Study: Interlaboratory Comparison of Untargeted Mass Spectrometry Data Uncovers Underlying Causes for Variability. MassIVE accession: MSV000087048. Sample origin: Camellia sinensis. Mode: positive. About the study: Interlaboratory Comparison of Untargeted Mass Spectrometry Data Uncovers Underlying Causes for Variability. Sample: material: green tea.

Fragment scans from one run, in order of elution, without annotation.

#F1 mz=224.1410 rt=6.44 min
165.055:100 93.071:36 101.951:26 121.065:25 166.059:9 79.055:8 100.113:5 119.051:4 58.066:4 142.975:4 91.053:3 182.962:3 137.970:3 60.083:3

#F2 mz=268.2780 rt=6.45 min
143.117:100 119.051:77 251.200:55 95.086:55 211.204:55 107.086:43 83.087:42 211.156:41 81.070:40 188.061:40 229.115:38 149.129:37 104.044:35 149.099:33 229.235:31 153.024:30 202.088:29 217.084:29 108.088:28 121.070:28 62.060:28 187.020:27

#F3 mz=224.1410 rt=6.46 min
165.055:100 121.065:33 93.070:31 101.950:20 166.058:11 79.054:8 99.970:6 122.068:6 100.111:4 137.964:4 182.963:4 58.066:3 119.051:3 166.068:2 142.979:2

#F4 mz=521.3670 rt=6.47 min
259.205:100 245.137:65 171.103:53 227.128:43 333.240:37 241.198:30 184.072:29 503.342:27 161.135:24 186.077:22 260.208:17 481.176:16 242.201:15 335.254:14 336.258:12 334.237:12 334.258:12 407.167:12 521.367:12 185.080:12 291.209:12 125.098:11

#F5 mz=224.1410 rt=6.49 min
165.055:100 93.070:34 121.066:32 101.950:17 79.055:11 166.059:11 119.049:6 122.070:5 100.114:5 94.076:4 141.940:4 58.064:3 142.977:3 137.965:3 138.968:2 120.050:2

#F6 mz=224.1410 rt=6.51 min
165.055:100 93.070:30 121.065:22 101.951:14 166.060:9 79.055:8 100.112:4 60.081:3 94.075:3 58.065:3 122.069:3 137.966:2 99.969:2 119.048:2

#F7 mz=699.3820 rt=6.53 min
699.355:100 699.442:1 699.245:1

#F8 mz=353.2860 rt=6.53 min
261.221:100 262.226:20 243.211:19 149.133:14 173.135:13 109.102:11 121.101:11 135.117:10 123.117:9 95.086:8 163.147:8 335.260:8 159.117:7 161.134:7 81.070:7 107.085:7 187.147:6 147.117:6 145.103:6 93.073:5 133.100:5 177.161:5

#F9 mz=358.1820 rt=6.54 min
227.059:100 277.139:88 277.217:67 317.180:50 149.056:47 293.049:46 348.173:37 196.118:37 275.056:35 163.074:32 135.112:30 191.178:29 299.138:29 312.269:29 158.997:29 335.215:29 278.137:28 259.171:27 303.132:25 349.157:24 322.143:22 233.229:21

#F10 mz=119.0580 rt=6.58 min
58.063:100 91.054:61 77.041:42 103.053:33 77.032:32 70.014:30 117.068:29 93.070:26 59.073:22 76.997:17 79.019:15

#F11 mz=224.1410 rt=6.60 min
165.055:100 121.066:29 93.071:27 101.950:20 79.054:11 166.057:6 100.113:5 122.069:4 99.968:4 182.962:4 142.979:4 119.050:4 60.084:3 91.057:3 58.064:3 138.973:2 59.071:2 179.126:2

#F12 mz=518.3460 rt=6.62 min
184.074:100 104.108:59 500.315:22 501.316:8 185.078:6 105.110:3 258.109:3 335.257:3 86.097:2

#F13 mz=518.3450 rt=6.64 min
184.074:100 104.108:48 500.314:21 501.317:11 185.076:5 105.109:5 335.254:4 258.112:3

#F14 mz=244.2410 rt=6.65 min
62.060:100 227.201:85 226.218:41 227.190:27 183.176:25 124.089:22 228.199:17 95.087:15 135.986:12 83.087:10 109.099:9 81.069:9 110.098:9 227.223:8 148.082:8 85.101:8 228.209:8 144.883:6 57.069:6 71.080:5 175.113:5 217.140:5

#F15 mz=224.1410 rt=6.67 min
165.055:100 93.071:30 121.065:24 101.952:19 79.053:11 138.969:6 166.056:6 100.112:5 58.064:4 121.076:3 91.055:3 122.071:3 83.085:3 94.071:2 143.961:2

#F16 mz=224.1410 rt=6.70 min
165.056:100 93.070:33 121.066:25 101.950:21 166.056:10 79.054:8 100.113:7 119.049:7 91.054:6 58.066:4 120.041:4 99.967:3 142.978:3 94.072:3 122.069:2 137.965:2

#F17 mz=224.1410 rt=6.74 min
165.055:100 93.070:34 121.066:31 101.950:24 166.056:11 79.055:7 119.049:5 100.112:4 94.073:3 182.963:3 122.065:3 91.055:3 60.080:3 142.981:3 137.964:2 98.963:2

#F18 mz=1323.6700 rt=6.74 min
625.154:100 339.091:33 507.390:20 567.390:19 191.178:19 131.051:18 437.342:17 309.078:17 626.158:17 1321.619:16 407.329:16 683.403:15 419.319:13 389.330:12 229.157:12 595.354:12 713.419:12 184.074:12 1187.579:12 455.361:11 211.146:10 490.384:9

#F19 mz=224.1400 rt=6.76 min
165.055:100 93.071:33 121.065:26 101.950:26 166.058:11 79.057:8 100.114:8 138.972:7 119.050:6 58.064:3 141.933:3 122.067:3 94.076:3 60.078:3 142.975:2 182.957:2 97.944:2 91.055:2 103.056:2

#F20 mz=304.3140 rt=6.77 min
212.238:100 91.055:63 139.040:19 213.244:17 58.067:6 181.057:6 72.047:5 287.162:5 109.100:5

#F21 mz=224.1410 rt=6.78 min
165.055:100 121.065:26 93.071:26 101.951:24 166.057:9 119.048:6 79.054:4 58.065:3 91.055:3 182.964:3 137.964:3 122.069:2 142.975:2 60.081:2

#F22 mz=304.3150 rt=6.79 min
212.237:100 91.054:73 139.042:31 213.244:27 213.231:13 242.118:11 266.147:9 151.040:8 290.198:6 92.057:6 121.105:5 216.095:4 105.071:4 109.105:4 119.086:4 290.224:4

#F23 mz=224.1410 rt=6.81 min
165.055:100 93.070:33 121.066:29 101.950:19 166.059:10 79.057:10 100.111:9 58.065:7 119.052:5 141.934:4 83.087:3 182.964:3 91.055:3 135.116:3 103.050:3 99.971:3 94.071:3 122.069:2

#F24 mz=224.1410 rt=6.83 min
165.056:100 93.070:40 121.065:35 101.950:34 166.057:13 79.054:12 100.113:8 60.080:8 58.064:5 119.049:5 102.925:3 182.962:3 91.057:3 122.067:3 141.939:3 99.971:2

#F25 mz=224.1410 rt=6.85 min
165.055:100 121.065:29 93.071:29 101.950:23 79.054:9 166.059:8 100.110:5 143.117:4 141.938:4 119.050:4 98.959:4 58.067:3 91.056:3 142.980:3 182.960:3 100.136:2 99.971:2 147.045:2 60.080:2

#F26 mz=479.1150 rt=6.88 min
337.273:100 338.275:37 339.277:7 396.111:4 354.275:3 441.297:3 319.049:3 402.052:2 398.128:2 109.101:2 398.108:2 372.283:2

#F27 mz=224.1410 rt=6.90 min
165.056:100 121.065:42 93.070:37 101.950:21 79.055:13 166.058:12 119.048:7 100.112:7 137.963:5 91.056:5 142.980:4 94.073:3 178.121:3 122.068:2 77.039:2 143.960:2

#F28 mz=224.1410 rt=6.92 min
165.055:100 93.070:51 101.951:31 121.065:24 166.061:12 79.054:11 100.111:6 60.079:5 119.050:5 122.069:5 182.964:4 58.064:4 99.970:4 94.074:4 143.118:4 142.975:3 137.966:3 207.027:3 91.055:2 141.935:2

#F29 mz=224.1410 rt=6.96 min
165.056:100 121.065:32 93.070:27 101.950:17 79.054:10 166.057:10 207.031:8 100.112:7 91.055:4 142.979:4 122.071:4 94.076:3 99.970:3 119.051:3 144.894:2 139.969:2 137.965:2

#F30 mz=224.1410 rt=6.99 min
165.055:100 93.070:37 121.065:34 101.950:30 79.055:12 166.059:8 119.048:8 137.963:7 142.977:7 99.970:5 100.112:5 60.081:5 138.973:4 182.961:4 122.070:3 208.028:3 97.100:2
